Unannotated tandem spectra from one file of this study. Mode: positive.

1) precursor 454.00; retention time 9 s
m/z|relative abundance
393.080|999
408.056|979
436.028|868
380.087|525
437.035|412
426.049|346
269.023|297
295.019|242
313.032|233
209.942|228
266.013|199
406.053|194
375.075|190
307.055|170
293.023|169
253.982|163
419.036|153
252.983|142

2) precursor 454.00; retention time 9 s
m/z|relative abundance
393.082|999
408.052|972
436.031|861
380.090|518
437.025|412
426.052|342
269.028|291
295.019|243
313.036|235
209.940|225
266.012|199
406.055|198
375.076|195
307.056|167
293.023|164
253.980|162
419.035|152
252.980|143

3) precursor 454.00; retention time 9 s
m/z|relative abundance
393.080|999
408.050|967
436.028|859
380.089|521
437.027|416
426.051|346
269.027|292
295.018|242
313.036|234
209.939|227
266.012|198
406.050|197
375.076|193
307.053|167
293.021|164
253.978|163
419.034|152
252.980|143

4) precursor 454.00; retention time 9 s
m/z|relative abundance
393.080|999
408.050|967
436.028|859
380.089|521
437.027|416
426.051|346
269.027|292
295.018|242
313.036|234
209.939|227
266.012|198
406.050|197
375.076|193
307.053|167
293.021|164
253.978|163
419.034|152
252.980|143

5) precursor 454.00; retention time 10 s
m/z|relative abundance
393.072|999
408.044|968
436.021|857
380.086|521
437.015|406
426.044|335
269.022|297
295.006|247
313.034|228
209.939|227
266.007|195
375.068|193
406.047|183
307.048|167
293.019|165
253.973|164
419.028|151
252.981|140

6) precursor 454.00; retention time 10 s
m/z|relative abundance
393.072|999
408.044|968
436.021|857
380.086|521
437.015|406
426.044|335
269.022|297
295.006|247
313.034|228
209.939|227
266.007|195
375.068|193
406.047|183
307.048|167
293.019|165
253.973|164
419.028|151
252.981|140

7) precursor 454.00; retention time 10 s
m/z|relative abundance
393.073|999
408.048|963
436.024|861
380.091|517
437.032|404
426.045|340
269.025|296
295.007|247
313.034|228
209.938|223
266.011|196
375.071|188
406.049|181
293.020|164
253.978|163
307.050|163
419.029|149
252.985|141

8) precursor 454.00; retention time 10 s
m/z|relative abundance
393.073|999
408.048|962
436.024|861
380.091|517
437.032|405
426.045|340
269.025|296
295.007|247
313.034|228
209.938|223
266.011|196
375.071|188
406.049|181
293.020|164
253.978|163
307.050|163
419.029|149
252.985|141

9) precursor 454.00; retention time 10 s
m/z|relative abundance
393.076|999
408.052|972
436.028|866
380.095|522
437.035|406
426.049|342
269.027|295
295.008|246
313.036|225
209.940|221
266.013|193
375.075|188
406.052|185
307.055|165
253.982|164
293.024|164
419.035|152
252.986|140

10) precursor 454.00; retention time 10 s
m/z|relative abundance
393.082|999
408.059|979
436.034|880
380.099|523
437.034|402
426.053|342
269.034|300
295.014|247
313.039|224
209.942|224
266.018|193
406.058|187
375.080|186
307.059|167
293.025|164
253.989|162
419.040|148
252.988|143

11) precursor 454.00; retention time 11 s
m/z|relative abundance
393.084|999
408.060|974
436.034|862
380.100|522
437.036|397
426.060|343
269.035|299
295.015|245
209.945|220
313.039|218
266.018|190
406.058|185
375.080|182
307.059|165
253.990|161
293.026|161
419.047|147
252.993|142

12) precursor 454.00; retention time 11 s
m/z|relative abundance
393.084|999
408.060|975
436.034|862
380.100|522
437.037|397
426.060|343
269.035|299
295.015|245
209.945|220
313.039|219
266.018|190
406.058|185
375.080|182
307.059|165
253.990|161
293.026|161
419.047|147
252.993|142

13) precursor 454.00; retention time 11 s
m/z|relative abundance
393.084|999
408.060|974
436.034|862
380.100|522
437.037|398
426.060|342
269.035|299
295.015|245
209.945|219
313.039|219
266.018|190
406.058|185
375.080|182
307.059|165
253.990|161
293.026|161
419.047|147
252.993|142

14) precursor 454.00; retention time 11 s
m/z|relative abundance
393.082|999
408.059|977
436.030|862
380.100|521
437.035|397
426.059|349
269.035|301
295.013|248
313.037|221
209.945|219
266.014|191
406.054|186
375.075|185
253.988|165
307.059|164
293.025|161
419.044|148
252.987|141

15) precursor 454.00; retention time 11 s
m/z|relative abundance
393.084|999
408.062|973
436.034|866
380.102|521
437.035|395
426.061|347
269.036|296
295.016|247
313.037|222
209.949|219
266.014|190
406.056|186
375.077|185
253.990|164
307.061|163
293.027|162
419.045|152
378.071|141

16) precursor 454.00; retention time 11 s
m/z|relative abundance
393.087|999
408.069|958
436.039|855
380.106|509
437.039|393
426.069|345
269.041|294
295.018|240
313.040|215
209.951|210
266.015|188
406.052|188
375.086|184
253.993|159
307.064|158
293.031|156
419.051|153
378.081|146

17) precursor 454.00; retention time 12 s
m/z|relative abundance
393.090|999
408.070|972
436.043|863
380.110|516
437.044|391
426.073|355
269.047|299
295.020|247
209.952|216
313.045|216
266.020|192
406.054|189
375.089|184
307.064|161
253.995|159
293.027|157
419.056|155
378.084|147

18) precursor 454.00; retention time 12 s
m/z|relative abundance
393.089|999
408.069|976
436.041|856
380.107|520
437.046|392
426.068|353
269.044|296
295.021|243
313.045|219
209.950|215
266.021|195
406.052|189
375.088|181
307.062|162
293.029|162
253.996|157
419.055|157
378.082|149

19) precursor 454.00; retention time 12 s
m/z|relative abundance
393.090|999
408.067|978
436.039|854
380.103|520
437.045|394
426.067|352
269.040|299
295.018|246
313.043|217
209.950|216
266.018|192
406.048|188
375.086|185
293.028|162
307.061|161
419.052|157
253.995|156
378.080|146

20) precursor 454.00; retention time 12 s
m/z|relative abundance
393.090|999
408.067|978
436.039|854
380.103|521
437.045|394
426.067|352
269.040|299
295.018|246
313.043|217
209.950|216
266.018|192
406.048|188
375.086|185
293.028|162
307.061|161
419.052|157
253.995|156
378.080|146

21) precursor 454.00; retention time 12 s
m/z|relative abundance
393.089|999
408.066|972
436.039|852
380.101|523
437.044|395
426.066|352
269.038|297
295.017|245
313.042|215
209.950|214
266.016|192
406.045|188
375.086|185
293.027|161
307.061|160
419.052|157
253.995|155
378.081|144

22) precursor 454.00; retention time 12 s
m/z|relative abundance
393.087|999
408.064|973
436.036|873
380.097|519
437.045|392
426.057|341
269.039|302
295.008|241
209.949|218
313.037|208
266.015|193
375.077|186
406.053|178
293.025|162
307.057|161
419.050|157
253.993|156
252.985|142

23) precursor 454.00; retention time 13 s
m/z|relative abundance
393.081|999
408.059|973
436.028|862
380.089|518
437.038|393
426.052|336
269.035|296
295.005|236
209.945|219
313.024|209
266.010|191
375.073|185
406.048|180
293.020|162
307.052|161
253.992|157
419.046|154
378.070|140

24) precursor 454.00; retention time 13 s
m/z|relative abundance
393.080|999
408.058|962
436.028|868
380.090|517
437.040|394
426.054|331
269.034|296
295.006|236
209.943|216
313.028|207
266.010|194
375.073|181
406.050|181
293.020|161
307.052|160
419.046|159
253.990|156
252.981|141

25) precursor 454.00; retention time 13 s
m/z|relative abundance
393.091|999
408.069|963
436.036|868
380.101|519
437.047|394
426.063|331
269.055|299
295.029|240
209.967|218
313.043|209
266.030|195
375.089|187
406.063|182
293.035|163
307.066|161
419.046|157
254.010|157
252.999|141

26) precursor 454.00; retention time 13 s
m/z|relative abundance
393.091|999
408.070|976
436.037|880
380.100|525
437.042|398
426.064|336
269.053|297
295.026|243
209.966|219
313.044|210
266.022|198
406.058|190
375.090|190
307.064|165
293.034|162
254.008|158
419.046|158
252.996|142

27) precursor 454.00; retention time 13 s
m/z|relative abundance
393.091|999
408.070|976
436.037|880
380.100|525
437.042|398
426.064|335
269.053|297
295.026|243
209.967|219
313.044|210
266.022|198
406.058|190
375.090|190
307.064|165
293.034|162
254.008|158
419.046|158
252.996|141

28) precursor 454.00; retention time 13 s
m/z|relative abundance
393.091|999
408.070|976
436.037|879
380.100|526
437.042|398
426.064|335
269.053|297
295.027|243
209.968|219
313.044|210
266.024|197
406.059|191
375.090|190
307.064|165
293.034|162
254.008|159
419.046|158
252.997|141

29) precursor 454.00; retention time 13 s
m/z|relative abundance
393.089|999
408.066|959
436.033|883
380.099|518
437.039|402
426.065|332
269.048|300
295.024|237
209.959|216
313.045|213
266.021|197
406.057|189
375.089|183
419.050|162
253.999|161
307.067|161
293.033|159
252.996|144

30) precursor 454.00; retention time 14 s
m/z|relative abundance
393.090|999
408.066|964
436.034|883
380.098|518
437.043|407
426.064|337
269.046|300
295.025|240
209.957|217
313.044|214
266.018|198
406.057|188
375.087|184
253.999|165
307.069|165
293.035|163
419.048|158
252.991|142

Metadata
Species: Xenorhabdus nematophila
Acquired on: LTQ Velos
Sample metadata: method: LTQ Velos LC-MS/MS
Dataset: desferrioxamine Xenorhabdus
Repository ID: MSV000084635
